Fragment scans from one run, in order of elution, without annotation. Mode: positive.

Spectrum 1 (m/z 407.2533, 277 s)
407.255:100 405.227:35 139.051:33 371.243:25 219.131:23 227.126:22 247.131:17 405.272:15 257.039:15 107.084:14 389.218:14 119.089:14 177.072:14 332.690:14 277.707:13 251.126:13 296.171:13 349.214:13 141.129:13 180.909:13 348.193:13 94.061:13

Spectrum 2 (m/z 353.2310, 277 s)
353.228:100 109.099:93 351.215:61 337.194:49 115.079:46 125.100:40 267.088:40 118.928:38 192.142:38 335.227:38 95.055:37 284.972:37 107.086:36 127.079:36 97.100:36 81.071:35 183.100:35 105.071:35 350.243:32 117.073:31 253.108:31 313.048:31

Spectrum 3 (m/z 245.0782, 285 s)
245.078:100 211.134:29 208.145:17 76.038:16 109.103:16 161.071:16 101.045:16 209.155:15 198.229:15 175.143:15 153.093:14 199.221:14 145.100:13 238.116:13 187.148:13 227.177:13 120.080:12 227.126:12 229.078:11 97.030:11 191.143:11 217.122:11

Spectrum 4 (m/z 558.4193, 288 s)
541.386:100 558.422:75 337.098:54 143.105:45 401.216:44 117.091:41 123.078:37 125.098:34 521.339:33 213.120:31 539.364:31 505.346:29 556.345:28 523.367:28 173.138:26 233.171:26 239.073:25 331.215:25 542.385:25 193.164:23 503.292:23 269.157:22

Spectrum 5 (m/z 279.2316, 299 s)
279.235:100 135.116:50 261.221:49 119.084:41 125.059:41 192.062:28 120.086:28 244.191:28 105.070:27 159.130:27 196.102:26 133.108:25 147.116:25 277.144:25 179.151:24 91.072:24 234.137:24 195.139:23 206.123:23 97.065:23 149.131:22 193.160:21

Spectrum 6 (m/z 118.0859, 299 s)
118.086:100 107.964:2

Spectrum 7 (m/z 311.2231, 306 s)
293.209:100 294.214:83 277.213:81 275.201:54 292.206:48 309.200:44 177.167:38 87.044:36 179.138:36 189.131:36 193.120:36 276.268:36 79.052:36 119.087:36 293.137:36 83.083:35 105.035:35 157.110:35 169.114:34 247.204:33 95.084:33 107.051:32

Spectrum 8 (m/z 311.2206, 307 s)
275.202:100 295.229:99 277.215:96 311.218:94 119.084:93 275.165:87 125.095:73 109.104:70 309.206:67 187.094:57 274.223:56 276.202:54 175.093:51 190.127:49 296.225:49 254.134:48 142.146:47 301.155:46 149.061:46 229.192:46 231.167:46 186.190:45

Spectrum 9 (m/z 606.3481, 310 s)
571.313:100 213.113:92 365.136:87 401.216:87 603.352:83 415.233:81 604.345:81 228.128:80 553.293:74 604.379:74 603.403:68 227.129:65 126.100:62 572.300:60 402.219:54 337.200:51 173.131:50 535.361:49 383.214:48 109.103:43 353.242:43 397.226:43

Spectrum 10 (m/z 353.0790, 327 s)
353.078:100 351.220:17 114.052:12 86.092:11 180.100:11 198.932:11 205.125:11 323.798:10 97.067:10 124.117:10 319.288:10 87.046:10 103.074:9 153.131:9 175.138:9 316.698:9 245.223:9 233.173:9 334.256:8 319.225:8 181.101:8 161.137:8

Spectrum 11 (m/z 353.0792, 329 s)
353.079:100 143.105:23 211.145:22 103.075:21 194.184:21 189.093:21 243.210:20 145.100:20 192.098:19 317.213:19 105.071:19 315.200:19 109.103:18 121.091:18 147.113:18 133.062:18 254.175:18 334.306:18 272.029:18 293.212:18 107.084:17 282.104:17

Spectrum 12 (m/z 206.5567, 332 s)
105.033:100 195.050:52 178.997:27 117.090:16 160.990:16 189.128:16 160.083:14 79.056:14 104.900:13 86.951:13 106.035:13 147.115:12 197.019:12 205.019:12 167.126:12 165.122:11 150.052:11 161.851:11 189.237:8

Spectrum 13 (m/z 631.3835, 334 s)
149.059:100 317.212:41 315.122:23 337.105:19 150.062:18 297.208:15 105.032:13 629.398:13 281.247:13 300.264:12 317.268:12 440.331:12 201.125:10 631.387:10 125.131:10 148.946:10 153.092:9 299.261:9 318.225:8 389.192:8 628.361:8 245.220:8

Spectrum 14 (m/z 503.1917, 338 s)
149.060:100 193.088:19 293.098:16 150.063:15 337.126:11 501.284:9 99.044:8 105.034:8 227.159:5 125.100:5 338.129:4 345.197:4 227.135:4 121.064:4 169.129:4 150.084:4 311.144:3 143.104:3 343.151:3 297.198:3 184.096:3 204.119:3

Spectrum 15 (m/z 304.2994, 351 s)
304.302:100 212.238:23 113.060:20 91.055:16 195.051:12 288.162:11 86.020:11 111.114:11 236.099:11 269.213:10 214.244:10 139.117:10 152.115:10 270.186:10 96.053:10 205.014:10 213.244:10 177.169:9 95.085:9 110.106:9 219.010:9 107.043:9

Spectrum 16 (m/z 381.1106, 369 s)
381.109:100 363.270:28 145.100:27 347.260:26 243.213:25 95.085:23 323.222:23 379.139:19 292.770:18 335.284:18 348.271:18 165.126:17 95.047:17 309.245:17 279.193:16 175.014:16 299.240:16 365.267:16 133.083:15 116.069:15 366.229:15 121.104:14

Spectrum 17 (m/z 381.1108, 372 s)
381.111:100 347.255:19 223.210:17 362.268:17 345.239:16 110.069:16 177.114:16 123.120:15 143.105:15 199.157:15 161.132:15 371.696:15 175.072:15 211.200:15 277.217:15 105.035:15 347.299:15 119.082:14 362.309:14 105.071:14 263.242:14 379.219:14

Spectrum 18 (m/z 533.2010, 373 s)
531.361:100 362.129:95 163.075:41 364.136:25 105.033:24 503.139:22 504.141:21 530.355:21 175.154:21 193.118:21 245.143:21 517.330:20 113.135:19 221.136:19 168.105:18 399.114:18 510.728:18 335.113:17 514.393:17 274.086:16 81.068:16 381.101:16

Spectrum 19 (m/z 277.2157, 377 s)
277.214:100 123.116:84 93.068:81 149.022:78 149.134:78 97.100:75 135.114:75 219.209:70 163.146:64 107.087:52 173.052:49 161.128:44 261.224:44 259.264:43 135.084:41 195.137:41 105.071:41 119.086:40 95.088:39 106.072:38 189.125:38 197.146:38

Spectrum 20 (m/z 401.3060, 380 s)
187.065:100 215.066:78 169.050:64 271.142:61 159.064:54 141.050:44 299.215:30 123.036:21 243.140:14 216.069:13 225.127:11 272.148:10 197.053:10 170.053:10 163.113:9 188.070:9 327.216:7 300.219:6 233.080:6 160.069:6 143.055:5 115.063:4

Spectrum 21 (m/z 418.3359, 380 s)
187.066:100 271.142:92 401.307:58 169.052:58 215.066:51 141.049:38 327.217:36 159.064:34 299.215:18 243.139:18 272.145:16 123.035:11 197.051:10 402.308:8 216.069:7 418.337:6 188.067:6 225.126:6 300.219:6 205.077:6 244.147:6 345.230:5

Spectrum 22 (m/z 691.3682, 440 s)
691.369:100 365.136:43 366.141:24 571.414:16 689.471:7 345.245:7 337.104:6 365.189:6 184.070:6 107.084:6 283.113:6 149.104:6 369.293:5 411.368:5 688.444:5 572.427:5 611.472:5 654.442:4 363.247:4 337.048:4 317.696:4 133.085:4

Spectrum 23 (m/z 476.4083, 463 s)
121.100:100 203.179:88 107.085:84 109.102:83 149.133:63 199.147:61 145.104:59 443.314:55 165.128:53 105.070:52 149.056:48 95.084:48 137.132:47 163.148:45 161.132:45 209.152:41 423.363:41 215.179:40 159.113:39 459.340:39 137.098:39 474.330:39

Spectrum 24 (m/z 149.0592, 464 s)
149.059:100 106.037:25 105.032:24 91.052:7

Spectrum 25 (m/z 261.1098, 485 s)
261.112:100 207.140:25 111.091:18 227.138:16 253.861:16 243.182:15 245.133:15 109.101:14 214.136:13 244.200:12 112.978:11 225.150:10 131.093:6 243.151:5

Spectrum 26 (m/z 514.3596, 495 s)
123.042:100 297.219:98 514.366:89 311.240:69 477.396:53 237.142:52 371.248:52 381.273:48 370.100:44 298.221:43 217.142:38 355.264:38 147.116:38 186.144:37 134.101:36 511.399:36 165.161:36 121.099:35 512.395:35 149.135:35 295.938:35 301.211:34

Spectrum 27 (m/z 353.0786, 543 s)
351.214:100 256.163:30 97.104:27 95.087:27 175.130:27 197.245:27 151.096:26 335.324:26 117.054:26 123.133:24 257.163:23 147.992:23 333.198:23 335.193:22 353.076:22 152.127:22 275.162:22 334.211:21 133.085:21 282.154:21 294.152:20 189.153:19

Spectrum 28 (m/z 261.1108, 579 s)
261.112:100 165.097:23 139.079:23 80.949:19 90.973:19 165.179:19 204.122:18 227.167:17 189.120:16 245.139:16 244.104:14 99.039:14 204.068:14 242.151:13 123.111:13 239.062:12 183.789:12 214.174:12 244.210:12 123.078:10 184.094:10 244.157:6

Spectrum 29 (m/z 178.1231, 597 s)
178.124:100 119.049:20 168.163:8 115.139:6 121.066:6 119.082:6 162.087:6 121.084:6 118.090:5 114.960:5 91.056:5 120.045:3 75.988:1

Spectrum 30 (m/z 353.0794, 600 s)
353.080:100 230.139:34 334.870:24 289.930:20 274.872:20 117.093:19 342.835:19 351.217:19 340.883:18 189.002:18 169.854:18 236.080:18 259.044:18 161.112:17 316.737:17 220.908:16 284.915:16 268.838:16 253.950:16 254.146:15 334.203:15 315.980:14

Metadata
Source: Homo sapiens
Instrument: maXis
Preparation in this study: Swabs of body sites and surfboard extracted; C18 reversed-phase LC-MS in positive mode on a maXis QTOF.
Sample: material: skin swab: Nose; method: C18 reversed phase, positive mode, maXis
Dataset: Surferbiome Ireland
